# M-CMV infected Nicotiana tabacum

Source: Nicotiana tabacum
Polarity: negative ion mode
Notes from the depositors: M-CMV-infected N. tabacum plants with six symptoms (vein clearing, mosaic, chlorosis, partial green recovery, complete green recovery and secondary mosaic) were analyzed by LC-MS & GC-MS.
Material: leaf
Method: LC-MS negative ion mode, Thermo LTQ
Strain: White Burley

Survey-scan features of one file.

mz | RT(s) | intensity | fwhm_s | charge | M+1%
633.5 | 355 | 1.9e3 | 5 | - | -
309.4 | 355 | 1.8e3 | 9 | - | -
640.4 | 355 | 1.7e3 | 4 | - | -
361.5 | 355 | 1.6e3 | 4 | - | -
413.2 | 355 | 1.3e3 | 8 | - | -
201.2 | 355 | 1.3e3 | 9 | - | -
228.3 | 355 | 1.2e3 | 6 | - | -
390.4 | 355 | 8.4e2 | 3 | - | -
430.5 | 355 | 7.9e2 | 5 | - | -
668.7 | 355 | 4.0e3 | 8 | - | -
967.6 | 355 | 3.9e3 | 2 | - | -
943.8 | 355 | 2.5e3 | 10 | - | -
827.7 | 355 | 2.1e3 | 2 | - | -
829.1 | 355 | 2.1e3 | 4 | - | -
864.5 | 355 | 2.0e3 | 6 | - | -
535.5 | 355 | 1.7e3 | 3 | - | -
90.0 | 355 | 1.5e3 | 7 | - | -
338.6 | 355 | 1.4e3 | 4 | - | -
142.4 | 355 | 1.4e3 | 3 | - | -
463.5 | 355 | 1.3e3 | 4 | - | -
915.7 | 355 | 1.3e3 | 2 | - | -
969.6 | 356 | 3.6e3 | 14 | - | -
663.7 | 356 | 2.8e3 | 3 | - | -
856.8 | 356 | 2.3e3 | 5 | - | -
620.8 | 356 | 2.1e3 | 8 | 1 | 46
756.6 | 356 | 2.0e3 | 8 | - | -
858.7 | 356 | 2.0e3 | 11 | - | -
605.7 | 356 | 1.9e3 | 6 | - | -
754.6 | 356 | 1.9e3 | 12 | - | -
294.4 | 356 | 1.5e3 | 9 | - | -
635.0 | 356 | 1.1e3 | 10 | - | -
554.7 | 356 | 1.1e3 | 5 | - | -
312.5 | 356 | 8.7e2 | 5 | - | -
910.4 | 356 | 3.5e3 | 6 | - | -
280.5 | 356 | 2.6e3 | 6 | - | -
855.8 | 356 | 2.4e3 | 4 | - | -
411.6 | 356 | 2.2e3 | 6 | 1 | 44
604.6 | 356 | 1.9e3 | 5 | - | -
625.7 | 356 | 1.5e3 | 5 | - | -
952.7 | 356 | 8.5e2 | 2 | - | -
326.7 | 356 | 7.3e2 | 3 | - | -
372.7 | 357 | 4.3e3 | 9 | - | -
494.5 | 357 | 2.9e3 | 4 | - | -
495.5 | 357 | 2.5e3 | 5 | - | -
725.7 | 357 | 2.5e3 | 7 | - | -
769.7 | 357 | 1.9e3 | 17 | - | -
538.7 | 357 | 1.4e3 | 14 | - | -
692.9 | 357 | 1.1e3 | 6 | - | -
286.5 | 357 | 1.0e3 | 5 | - | -
451.8 | 357 | 8.8e2 | 3 | - | -
385.5 | 357 | 8.6e2 | 5 | - | -
659.1 | 357 | 4.0e3 | 5 | - | -
807.5 | 357 | 3.7e3 | 6 | - | -
765.6 | 357 | 3.3e3 | 6 | - | -
694.9 | 357 | 3.0e3 | 12 | - | -
594.8 | 357 | 2.3e3 | 8 | - | -
860.8 | 357 | 2.3e3 | 6 | - | -
849.6 | 357 | 2.2e3 | 5 | - | -
581.5 | 357 | 1.7e3 | 8 | - | -
740.6 | 357 | 1.3e3 | 7 | - | -
462.6 | 357 | 1.1e3 | 8 | - | -
977.5 | 357 | 9.0e2 | 6 | - | -
406.6 | 357 | 4.6e3 | 20 | - | -
776.7 | 357 | 4.0e3 | 3 | - | -
967.1 | 357 | 3.3e3 | 3 | - | -
619.8 | 357 | 3.1e3 | 21 | - | -
670.9 | 357 | 3.1e3 | 2 | - | -
536.7 | 357 | 3.0e3 | 10 | - | -
609.0 | 357 | 2.3e3 | 2 | - | -
214.2 | 357 | 1.7e3 | 10 | - | -
904.8 | 357 | 1.7e3 | 4 | - | -
323.4 | 357 | 1.6e3 | 4 | - | -
780.3 | 357 | 1.4e3 | 4 | - | -
591.8 | 357 | 1.4e3 | 4 | - | -
174.1 | 357 | 1.2e3 | 19 | - | -
981.3 | 357 | 6.9e2 | 6 | - | -
383.5 | 358 | 4.4e3 | 4 | 1 | 41
967.9 | 358 | 3.7e3 | 2 | - | -
724.7 | 358 | 3.2e3 | 29 | - | -
830.9 | 358 | 2.9e3 | 5 | - | -
316.5 | 358 | 1.6e3 | 6 | - | -
879.4 | 358 | 1.5e3 | 5 | - | -
741.7 | 358 | 1.4e3 | 5 | - | -
542.5 | 358 | 1.4e3 | 2 | - | -
169.2 | 358 | 1.3e3 | 8 | - | -
907.5 | 358 | 1.2e3 | 4 | - | -
410.7 | 358 | 1.1e3 | 7 | - | -
704.7 | 358 | 1.1e3 | 5 | - | -
233.3 | 358 | 1.1e3 | 5 | - | -
534.7 | 358 | 1.0e3 | 5 | - | -
391.5 | 358 | 1.0e3 | 8 | - | -
496.5 | 358 | 9.2e2 | 14 | - | -
706.8 | 358 | 7.6e2 | 4 | - | -
553.5 | 358 | 1.5e3 | 11 | - | -
771.7 | 358 | 1.0e3 | 3 | - | -
139.1 | 358 | 1.0e3 | 4 | - | -
562.7 | 359 | 3.8e3 | 9 | 1 | 35
392.8 | 359 | 1.5e3 | 5 | - | -
370.7 | 359 | 1.3e3 | 5 | - | -
453.6 | 359 | 1.2e3 | 3 | - | -
